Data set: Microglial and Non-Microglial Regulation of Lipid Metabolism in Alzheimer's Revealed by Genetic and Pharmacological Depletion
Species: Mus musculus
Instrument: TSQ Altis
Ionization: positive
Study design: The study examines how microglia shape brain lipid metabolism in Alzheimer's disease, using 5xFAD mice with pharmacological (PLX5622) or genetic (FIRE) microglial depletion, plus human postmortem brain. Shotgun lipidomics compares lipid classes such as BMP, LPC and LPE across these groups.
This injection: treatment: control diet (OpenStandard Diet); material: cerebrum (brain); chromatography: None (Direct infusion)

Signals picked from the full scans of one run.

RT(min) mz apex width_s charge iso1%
0.10 969.8 4.6e5 299 - -
0.10 986.9 3.5e5 22 - -
0.10 866.9 3.3e5 7 - -
0.13 876.9 3.9e5 11 - -
0.13 965.2 3.1e5 6 - -
0.17 676.5 4.7e5 298 - -
0.17 730.8 4.3e5 14 - -
0.17 921.3 3.0e5 14 - -
0.17 933.3 3.0e5 9 - -
0.18 931.7 4.1e5 26 - -
0.18 970.3 3.5e5 13 - -
0.18 983.1 2.8e5 12 - -
0.18 906.3 2.2e5 8 - -
0.18 873.1 2.0e5 9 - -
0.20 937.6 5.7e5 43 - -
0.20 923.4 3.7e5 8 - -
0.22 922.0 2.9e5 11 - -
0.23 705.6 6.3e5 10 - -
0.23 911.1 3.5e5 15 - -
0.25 959.0 3.7e5 22 - -
0.25 926.7 3.6e5 296 - -
0.25 954.8 3.1e5 19 - -
0.25 998.4 2.9e5 10 - -
0.25 990.5 2.8e5 23 - -
0.25 880.4 2.7e5 10 - -
0.27 911.7 4.9e5 30 - -
0.27 919.0 3.5e5 6 - -
0.27 966.2 2.6e5 15 - -
0.28 982.2 3.3e5 9 - -
0.28 938.4 2.8e5 8 - -
0.28 976.2 2.7e5 14 - -
0.30 981.2 2.9e5 7 - -
0.30 928.9 2.7e5 9 - -
0.32 703.8 3.6e5 8 - -
0.32 905.0 2.9e5 10 - -
0.32 936.2 2.6e5 22 - -
0.33 863.7 5.2e5 39 - -
0.33 870.6 4.4e5 309 - -
0.33 894.8 3.9e5 9 - -
0.33 942.3 3.2e5 7 - -
